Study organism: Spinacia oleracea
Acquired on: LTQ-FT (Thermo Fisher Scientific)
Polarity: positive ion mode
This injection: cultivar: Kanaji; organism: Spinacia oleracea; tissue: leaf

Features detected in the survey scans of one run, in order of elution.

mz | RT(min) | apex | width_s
266.233 | 36.92 | 6.8e3 | 24
789.743 | 36.94 | 2.7e4 | 14
1382.012 | 36.94 | 2.1e4 | 13
921.361 | 36.94 | 2.1e4 | 16
1105.624 | 36.94 | 2.0e4 | 16
394.880 | 36.94 | 2.0e4 | 16
460.693 | 36.94 | 1.7e4 | 16
394.876 | 36.94 | 1.6e4 | 16
338.693 | 36.94 | 1.6e4 | 9
747.429 | 36.94 | 1.4e4 | 11
502.562 | 36.94 | 1.3e4 | 9
381.036 | 36.94 | 1.2e4 | 26
766.405 | 36.94 | 1.1e4 | 13
345.516 | 36.94 | 9.8e3 | 14
382.030 | 36.94 | 9.3e3 | 24
255.090 | 36.94 | 9.2e3 | 9
425.264 | 36.94 | 9.0e3 | 35
963.546 | 36.94 | 8.7e3 | 20
1375.730 | 36.94 | 8.5e3 | 7
1148.603 | 36.97 | 2.6e4 | 13
502.570 | 36.97 | 1.8e4 | 16
425.254 | 36.97 | 1.7e4 | 16
497.311 | 36.97 | 1.3e4 | 7
368.553 | 36.97 | 1.2e4 | 16
761.445 | 36.97 | 1.1e4 | 9
1353.663 | 36.97 | 1.0e4 | 7
1026.487 | 36.97 | 9.2e3 | 13
515.311 | 36.97 | 8.2e3 | 9
347.200 | 36.97 | 8.1e3 | 11
610.213 | 36.97 | 7.5e3 | 18
325.194 | 36.97 | 6.8e3 | 18
699.358 | 37.01 | 2.6e4 | 16
715.332 | 37.01 | 1.8e4 | 14
309.998 | 37.01 | 1.4e4 | 60
704.334 | 37.01 | 1.1e4 | 9
625.277 | 37.07 | 7.1e3 | 16
963.045 | 37.10 | 1.1e4 | 48
841.407 | 37.10 | 7.2e3 | 51
840.404 | 37.23 | 1.6e4 | 49
691.002 | 37.26 | 1.1e4 | 21
